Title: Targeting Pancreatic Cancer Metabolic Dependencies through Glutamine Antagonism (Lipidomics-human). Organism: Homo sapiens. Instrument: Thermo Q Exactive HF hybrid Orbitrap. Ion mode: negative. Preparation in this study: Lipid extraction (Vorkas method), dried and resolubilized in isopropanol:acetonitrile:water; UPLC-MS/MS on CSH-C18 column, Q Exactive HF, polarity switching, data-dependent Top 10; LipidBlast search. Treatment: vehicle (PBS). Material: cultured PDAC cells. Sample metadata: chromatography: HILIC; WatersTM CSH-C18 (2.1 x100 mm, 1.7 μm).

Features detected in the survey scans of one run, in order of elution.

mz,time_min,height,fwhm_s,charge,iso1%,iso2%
94.9914,11.62,4.0e4,26,-,-,-
486.1536,11.62,3.7e4,14,-,-,-
84.0077,11.62,3.5e4,20,-,-,-
88.0537,11.62,3.4e4,23,-,-,-
121.5077,11.62,3.3e4,10,-,-,-
77.7898,11.62,3.2e4,20,-,-,-
220.1945,11.62,3.0e4,21,-,-,-
284.2668,11.62,3.0e4,15,-,-,-
93.4788,11.62,2.9e4,17,-,-,-
77.7107,11.62,2.9e4,17,-,-,-
228.0979,11.62,2.8e4,22,-,-,-
259.9928,11.62,2.8e4,17,-,-,-
77.7382,11.62,2.6e4,24,-,-,-
86.9618,11.62,2.2e4,14,-,-,-
146.4302,11.62,2.2e4,14,-,-,-
513.0572,11.62,2.1e4,23,-,-,-
208.0158,11.62,1.9e4,20,-,-,-
77.7789,11.64,1.1e5,6,-,-,-
485.9737,11.64,1.1e5,11,-,-,-
121.4951,11.64,1.0e5,7,-,-,-
121.4500,11.64,9.9e4,11,-,-,-
121.5382,11.64,9.8e4,12,-,-,-
128.0607,11.64,9.5e4,11,-,-,-
229.9971,11.64,9.0e4,13,-,-,-
370.9876,11.64,8.5e4,27,-,-,-
273.9650,11.64,8.4e4,13,-,-,-
102.0365,11.64,7.6e4,11,-,-,-
174.0668,11.64,6.7e4,12,-,-,-
96.9259,11.64,6.5e4,167,-,-,-
102.0737,11.64,6.2e4,11,-,-,-
71.0124,11.64,5.5e4,16,-,-,-
114.9348,11.64,5.4e4,16,-,-,-
77.7224,11.64,5.1e4,13,-,-,-
173.5399,11.64,5.0e4,7,-,-,-
100.9840,11.64,4.7e4,17,-,-,-
174.5414,11.64,4.3e4,15,-,-,-
121.4271,11.64,4.3e4,15,-,-,-
121.4281,11.64,4.3e4,12,-,-,-
118.9322,11.64,4.1e4,44,-,-,-
174.0709,11.64,4.0e4,11,-,-,-
88.0240,11.64,3.9e4,19,-,-,-
77.7735,11.64,3.8e4,23,-,-,-
145.9814,11.64,3.8e4,11,-,-,-
143.0446,11.64,3.1e4,19,-,-,-
121.5048,11.64,2.9e4,21,-,-,-
77.7904,11.64,2.9e4,14,-,-,-
77.7485,11.64,2.8e4,15,-,-,-
93.4775,11.64,2.8e4,17,-,-,-
77.7113,11.64,2.6e4,9,-,-,-
609.0977,11.64,2.4e4,8,-,-,-
199.0756,11.64,2.4e4,24,-,-,-
145.6605,11.64,2.2e4,8,-,-,-
94.9628,11.67,1.2e5,12,-,-,-
173.4966,11.67,9.1e4,17,-,-,-
121.5389,11.67,7.5e4,14,-,-,-
343.0743,11.67,7.1e4,11,-,-,-
77.7459,11.67,6.8e4,7,-,-,-
359.0396,11.67,5.6e4,9,-,-,-
121.4779,11.67,4.6e4,9,-,-,-
77.7420,11.67,4.2e4,8,-,-,-
121.5210,11.67,3.9e4,11,-,-,-
77.7495,11.67,3.9e4,14,-,-,-
85.0281,11.67,3.8e4,8,-,-,-
77.7726,11.67,3.6e4,16,-,-,-
121.5058,11.67,3.2e4,24,-,-,-
184.0006,11.67,3.1e4,16,-,-,-
121.5016,11.67,2.5e4,15,-,-,-
77.7526,11.67,2.5e4,20,-,-,-
77.7568,11.67,2.5e4,22,-,-,-
77.7842,11.67,2.4e4,16,-,-,-
381.0214,11.67,2.3e4,10,-,-,-
77.7791,11.69,7.8e4,24,-,-,-
94.9964,11.69,6.9e4,16,-,-,-
77.7698,11.69,6.5e4,10,-,-,-
112.9843,11.69,5.8e4,29,-,-,-
77.7691,11.69,5.3e4,8,-,-,-
485.8001,11.69,4.5e4,13,-,-,-
77.7341,11.69,3.6e4,23,-,-,-
110.9837,11.69,3.4e4,23,-,-,-
77.7815,11.69,3.3e4,12,-,-,-
93.0174,11.69,3.1e4,10,-,-,-
98.0232,11.69,3.1e4,51,-,-,-
135.9694,11.69,2.5e4,69,-,-,-
275.9701,11.69,2.3e4,22,-,-,-
354.0602,11.69,2.3e4,27,-,-,-
77.7474,11.69,2.3e4,24,-,-,-
724.8738,11.69,2.0e4,7,-,-,-
86.9626,11.69,2.0e4,13,-,-,-
77.7786,11.71,1.1e5,5,-,-,-
77.7338,11.71,7.4e4,13,-,-,-
214.0196,11.71,4.2e4,18,-,-,-
77.7557,11.71,4.2e4,19,-,-,-
77.7736,11.71,3.8e4,16,-,-,-
173.5401,11.71,3.7e4,8,-,-,-
321.0860,11.71,3.4e4,32,-,-,-
329.0605,11.71,3.1e4,25,-,-,-
371.0698,11.71,3.0e4,8,-,-,-
215.9890,11.71,2.1e4,13,-,-,-
95.9603,11.71,2.1e4,8,-,-,-
175.0841,11.73,1.2e5,15,-,-,-
174.5854,11.73,8.5e4,17,-,-,-
196.0216,11.73,7.5e4,13,-,-,-
121.4505,11.73,4.0e4,13,-,-,-
77.7352,11.73,4.0e4,16,-,-,-
70.0285,11.73,3.6e4,14,-,-,-
77.7673,11.75,1.1e5,8,-,-,-
343.0896,11.75,1.1e5,12,-,-,-
123.9374,11.75,2.9e4,25,-,-,-
134.9591,11.75,2.5e4,17,-,-,-
139.9493,11.75,2.3e4,40,-,-,-
80.0105,11.75,2.2e4,9,-,-,-
94.9625,11.77,9.9e4,12,-,-,-
485.9640,11.77,2.5e4,5,-,-,-
70.0286,11.77,2.3e4,10,-,-,-
121.4736,11.80,8.3e4,8,-,-,-
137.9524,11.80,4.5e4,29,-,-,-
121.4509,11.80,4.0e4,10,-,-,-
71.0127,11.80,2.6e4,14,-,-,-
121.4288,11.80,2.0e4,9,-,-,-
272.0533,11.82,1.1e5,13,-,-,-
160.0601,11.82,7.1e4,16,-,-,-
76.9566,11.82,2.9e4,16,-,-,-
77.7229,11.82,2.5e4,22,-,-,-
308.0973,11.82,2.4e4,14,-,-,-
122.9836,11.82,1.9e4,10,-,-,-
267.0713,11.84,1.1e5,17,-,-,-
121.5177,11.84,7.8e4,5,-,-,-
77.7459,11.84,6.6e4,7,-,-,-
244.0581,11.84,5.7e4,22,-,-,-
160.0607,11.84,5.7e4,8,-,-,-
121.4956,11.84,4.9e4,5,-,-,-
181.0129,11.84,4.8e4,12,-,-,-
132.0013,11.86,7.0e4,12,-,-,-
132.0559,11.86,6.7e4,10,-,-,-
137.0101,11.86,5.4e4,10,-,-,-
119.9419,11.86,4.3e4,44,-,-,-
114.0550,11.86,3.4e4,16,-,-,-
136.0359,11.86,3.2e4,13,-,-,-
94.9914,11.86,2.5e4,7,-,-,-
177.0190,11.86,2.0e4,12,-,-,-
258.9200,11.86,1.9e4,36,-,-,-
156.9420,11.88,1.0e5,9,-,-,-
187.9868,11.88,4.5e4,14,-,-,-
154.0107,11.88,3.1e4,14,-,-,-
174.9534,11.88,2.2e4,33,-,-,-
94.9630,11.90,9.6e4,11,-,-,-
94.9964,11.90,7.9e4,12,-,-,-
192.9969,11.90,3.1e4,14,-,-,-
76.9811,11.90,2.5e4,22,-,-,-
164.9380,11.93,4.1e4,32,-,-,-
485.9804,11.93,2.6e4,7,-,-,-
159.0212,11.93,2.4e4,13,-,-,-
366.0040,11.93,2.2e4,17,-,-,-
126.9034,11.93,2.0e4,30,-,-,-
195.9045,11.95,3.0e4,27,-,-,-
82.9529,11.95,2.6e4,44,-,-,-
110.9841,11.95,2.1e4,4,-,-,-
112.0394,11.95,2.0e4,5,-,-,-
114.9365,11.97,7.2e4,28,-,-,-
165.0186,11.97,4.5e4,8,-,-,-
137.0689,11.97,3.8e4,8,-,-,-
270.0053,11.97,3.0e4,13,-,-,-
235.9526,11.97,2.8e4,67,-,-,-
154.0959,11.97,2.4e4,8,-,-,-
121.5403,11.97,2.0e4,17,-,-,-
90.9548,11.99,5.8e4,9,-,-,-
77.0273,11.99,3.9e4,12,-,-,-
121.5202,11.99,3.9e4,5,-,-,-
77.7698,11.99,3.3e4,5,-,-,-
174.9542,11.99,2.5e4,29,-,-,-
208.9334,11.99,2.2e4,40,-,-,-
121.5176,12.01,3.2e4,28,-,-,-
236.0294,12.01,2.9e4,13,-,-,-
77.7802,12.01,2.2e4,12,-,-,-
77.7351,12.01,1.9e4,6,-,-,-
77.7687,12.03,3.7e4,6,-,-,-
217.0817,12.03,2.4e4,10,-,-,-
247.0924,12.03,2.3e4,16,-,-,-
121.4512,12.03,2.0e4,13,-,-,-
130.0860,12.06,1.1e5,133,-,-,-
121.4740,12.06,3.9e4,9,-,-,-
214.1034,12.06,3.8e4,16,-,-,-
150.9373,12.06,3.1e4,45,-,-,-
232.9238,12.08,5.5e4,41,-,-,-
404.1030,12.08,3.9e4,26,1,19,-
170.9963,12.08,2.8e4,34,-,-,-
121.5157,12.08,2.8e4,8,-,-,-
406.9009,12.08,2.5e4,37,-,-,-
157.1226,12.08,2.5e4,42,-,-,-
121.4713,12.08,2.4e4,8,-,-,-
77.7677,12.08,2.2e4,6,-,-,-
114.9365,12.10,5.3e4,8,-,-,-
77.7458,12.10,3.4e4,22,-,-,-
121.4965,12.10,2.9e4,14,-,-,-
307.1131,12.10,2.8e4,12,-,-,-
76.9568,12.10,2.4e4,14,-,-,-
96.9760,12.12,6.2e4,10,-,-,-
273.0371,12.12,6.0e4,18,-,-,-
243.0975,12.12,2.8e4,13,-,-,-
605.8025,12.12,1.9e4,13,-,-,-
303.0339,12.14,4.4e4,17,2,29,-
111.0183,12.14,2.6e4,17,-,-,-
208.9341,12.14,2.0e4,20,-,-,-
210.0195,12.14,1.9e4,14,-,-,-
111.0189,12.16,3.6e4,14,-,-,-
112.9842,12.16,3.3e4,38,-,-,-
121.4963,12.16,2.1e4,8,-,-,-
77.7798,12.16,1.9e4,4,-,-,-
112.9843,12.19,2.9e4,54,-,-,-
77.7678,12.19,2.7e4,5,-,-,-
628.0547,12.19,2.7e4,16,-,-,-
644.0191,12.21,2.5e4,20,-,-,-
192.0169,12.21,2.3e4,14,-,-,-
96.9760,12.23,6.7e4,5,-,-,-
112.0503,12.23,3.9e4,112,-,-,-
121.4708,12.23,3.3e4,5,-,-,-
77.7439,12.23,2.6e4,8,-,-,-
85.0282,12.23,2.4e4,12,-,-,-
613.1383,12.25,8.0e4,13,1,26,-
251.0027,12.25,3.2e4,12,-,-,-
77.7681,12.25,2.7e4,11,-,-,-
121.4732,12.25,2.6e4,5,-,-,-
148.0317,12.25,2.1e4,9,-,-,-
116.0704,12.27,5.1e4,48,-,-,-
334.1243,12.30,5.7e4,10,-,-,-
90.9550,12.30,5.0e4,11,-,-,-
313.9298,12.30,2.9e4,40,-,-,-
426.0208,12.30,2.7e4,37,-,-,-
137.0396,12.30,2.0e4,9,-,-,-
117.9274,12.32,2.9e4,39,-,-,-
152.5333,12.32,2.0e4,18,-,-,-
170.9953,12.34,2.5e4,21,-,-,-
121.0279,12.34,2.1e4,18,-,-,-
77.7694,12.34,1.9e4,9,-,-,-
145.0125,12.38,2.7e4,7,-,-,-
114.9365,12.41,9.0e4,12,-,-,-
96.9760,12.41,8.1e4,107,-,-,-
195.9049,12.41,3.8e4,46,-,-,-
112.0505,12.41,3.0e4,5,-,-,-
164.9384,12.43,7.9e4,23,-,-,-
134.0459,12.45,4.4e4,24,-,-,-
165.0185,12.45,3.5e4,13,-,-,-
168.9898,12.45,2.6e4,16,-,-,-
121.5180,12.45,2.3e4,8,-,-,-
77.7686,12.45,1.9e4,16,-,-,-
77.7463,12.45,1.9e4,11,-,-,-
90.9856,12.50,6.8e4,19,-,-,-
147.0292,12.50,2.7e4,14,-,-,-
145.0440,12.52,1.9e4,17,-,-,-
90.9548,12.54,6.3e4,4,-,-,-
174.0403,12.54,2.7e4,14,-,-,-
107.9328,12.57,4.2e4,42,-,-,-
121.4748,12.59,1.9e4,10,-,-,-
132.9829,12.59,1.9e4,35,-,-,-
90.9545,12.61,7.0e4,10,-,-,-
77.7705,12.61,1.9e4,10,-,-,-
114.9356,12.64,7.1e4,8,-,-,-
280.1028,12.66,2.3e4,14,-,-,-
121.4752,12.66,2.2e4,15,-,-,-
77.7698,12.66,2.0e4,24,-,-,-
114.9364,12.68,8.6e4,7,-,-,-
94.9629,12.70,8.7e4,14,-,-,-
94.9965,12.70,6.5e4,19,-,-,-
121.5191,12.70,2.1e4,5,-,-,-
76.9813,12.70,2.0e4,21,-,-,-
90.9547,12.73,6.6e4,7,-,-,-
188.9534,12.75,2.6e4,39,-,-,-
229.0110,12.77,8.5e4,26,-,-,-
103.0022,12.77,2.2e4,15,-,-,-
77.7687,12.77,1.9e4,8,-,-,-
322.0434,12.80,3.8e4,28,1,11,-
94.9912,12.80,3.7e4,10,-,-,-
195.9051,12.82,3.5e4,43,-,-,-
121.5177,12.82,2.0e4,7,-,-,-
71.0126,12.84,2.0e4,6,-,-,-
164.9384,12.89,1.1e5,60,-,-,-
90.9859,12.89,7.1e4,17,-,-,-
94.9958,12.89,6.6e4,21,-,-,-
272.8823,12.89,3.6e4,69,-,-,-
76.9809,12.89,2.2e4,11,-,-,-
94.9631,12.91,8.2e4,8,-,-,-
121.4757,12.91,2.2e4,17,-,-,-
125.8984,12.94,3.8e4,15,-,-,-
94.9913,12.94,3.6e4,30,-,-,-
118.9322,12.94,3.1e4,169,-,-,-
140.9641,12.94,2.7e4,36,-,-,-
90.9543,13.00,7.9e4,18,-,-,-
94.9625,13.00,6.5e4,12,-,-,-
163.0728,13.03,3.7e4,20,-,-,-
77.7475,13.03,2.0e4,8,-,-,-
256.8895,13.05,4.5e4,55,-,-,-
121.4764,13.05,3.0e4,14,-,-,-
150.9366,13.05,2.9e4,76,-,-,-
72.9919,13.05,2.6e4,8,-,-,-
314.9640,13.05,2.5e4,16,-,-,-
121.5190,13.07,3.4e4,8,-,-,-
121.4753,13.07,3.2e4,14,-,-,-
77.7697,13.07,2.8e4,8,-,-,-
188.9705,13.07,2.0e4,18,-,-,-
112.0505,13.10,3.3e4,16,-,-,-
235.9904,13.10,3.0e4,22,-,-,-
94.9966,13.10,2.8e4,5,-,-,-
137.9530,13.12,1.9e4,7,-,-,-
115.0250,13.14,2.1e4,12,-,-,-
106.0396,13.16,2.9e4,8,-,-,-
140.9647,13.16,2.3e4,12,-,-,-
90.9855,13.19,7.8e4,18,-,-,-
75.9935,13.19,3.2e4,8,-,-,-
121.5206,13.21,2.5e4,7,-,-,-
188.9537,13.21,2.5e4,41,-,-,-
114.9365,13.23,7.7e4,23,-,-,-
121.4735,13.25,3.0e4,27,-,-,-
165.0186,13.28,3.7e4,49,-,-,-
157.1220,13.28,1.9e4,107,-,-,-
77.7455,13.30,2.8e4,6,-,-,-
300.9831,13.30,2.2e4,20,-,-,-
157.1228,13.30,2.1e4,56,-,-,-
243.0409,13.30,2.0e4,20,-,-,-
203.0663,13.32,3.9e4,14,-,-,-
121.4730,13.32,3.4e4,10,-,-,-
241.0110,13.35,1.0e5,14,-,-,-
282.0192,13.35,6.5e4,14,2,22,-
121.5177,13.35,3.8e4,19,-,-,-
77.7458,13.35,3.5e4,8,-,-,-
77.7687,13.35,3.5e4,5,-,-,-
121.4964,13.35,2.8e4,10,-,-,-
282.9724,13.35,2.3e4,16,-,-,-
135.0176,13.35,2.1e4,8,-,-,-
179.0099,13.37,5.9e4,14,-,-,-
242.0507,13.37,3.9e4,12,-,-,-
121.0281,13.37,3.1e4,34,-,-,-
141.0176,13.37,3.0e4,14,-,-,-
77.7801,13.37,2.4e4,11,-,-,-
485.9754,13.37,2.4e4,15,-,-,-
114.9328,13.37,1.9e4,25,-,-,-
90.9854,13.39,7.6e4,21,-,-,-
366.1081,13.39,5.0e4,10,-,-,-
78.9578,13.39,4.1e4,23,-,-,-
77.7688,13.39,3.8e4,8,-,-,-
77.7458,13.39,3.5e4,9,-,-,-
282.0325,13.39,3.3e4,12,-,-,-
121.4954,13.39,3.2e4,14,-,-,-
241.0172,13.39,2.7e4,14,-,-,-
205.0515,13.39,2.2e4,10,-,-,-
91.0049,13.39,2.0e4,18,-,-,-
256.9945,13.41,6.3e4,11,-,-,-
221.0112,13.41,5.9e4,14,-,-,-
125.0230,13.41,5.5e4,14,-,-,-
361.0057,13.41,4.8e4,15,1,13,-
121.5185,13.41,4.4e4,7,-,-,-
121.4748,13.41,3.5e4,11,-,-,-
141.0185,13.41,2.9e4,10,-,-,-
258.9793,13.41,2.7e4,14,-,-,-
112.9845,13.41,2.5e4,16,-,-,-
274.9928,13.41,2.5e4,14,-,-,-
485.9831,13.41,2.4e4,14,-,-,-
241.0294,13.41,2.3e4,12,-,-,-
117.0182,13.41,2.3e4,12,-,-,-
116.9042,13.41,1.9e4,18,-,-,-
278.9804,13.44,5.3e4,14,-,-,-
99.0073,13.44,3.8e4,16,-,-,-
159.0291,13.44,2.5e4,8,-,-,-
77.7342,13.44,2.1e4,12,-,-,-
114.0544,13.44,2.0e4,41,-,-,-
126.9034,13.44,2.0e4,18,-,-,-
121.5387,13.44,1.9e4,12,-,-,-
261.9777,13.44,1.9e4,18,-,-,-
285.0485,13.46,1.2e5,33,1,7,-
290.9700,13.46,4.6e4,15,-,-,-
121.5159,13.46,4.0e4,11,-,-,-
117.9273,13.46,4.0e4,81,-,-,-
77.7674,13.46,3.2e4,8,-,-,-
170.9963,13.46,2.6e4,25,-,-,-
77.7792,13.46,2.3e4,7,-,-,-
114.0550,13.46,2.2e4,58,-,-,-
121.4513,13.46,2.0e4,14,-,-,-
173.9570,13.46,2.0e4,56,-,-,-
94.9630,13.48,9.6e4,45,-,-,-
94.9960,13.48,7.1e4,31,-,-,-
116.0705,13.48,3.2e4,61,-,-,-
114.9350,13.48,3.0e4,19,-,-,-
170.9953,13.48,2.1e4,22,-,-,-
189.0510,13.50,6.5e4,12,-,-,-
121.4938,13.50,2.3e4,12,-,-,-
71.0127,13.50,2.3e4,8,-,-,-
91.0362,13.50,2.0e4,37,-,-,-
94.9916,13.53,2.6e4,10,-,-,-
188.9050,13.53,1.9e4,101,-,-,-
114.9365,13.55,8.8e4,10,-,-,-
112.9843,13.55,3.3e4,80,-,-,-
78.9578,13.57,4.3e4,11,-,-,-
77.7679,13.57,1.9e4,11,-,-,-
90.9549,13.60,7.1e4,29,-,-,-
94.9964,13.60,5.4e4,26,-,-,-
137.9530,13.60,2.2e4,18,-,-,-
77.9684,13.62,2.8e4,94,-,-,-
402.9934,13.64,2.7e4,30,1,14,-
90.9546,13.66,7.9e4,36,-,-,-
94.9957,13.66,5.8e4,6,-,-,-
125.8986,13.66,5.4e4,11,-,-,-
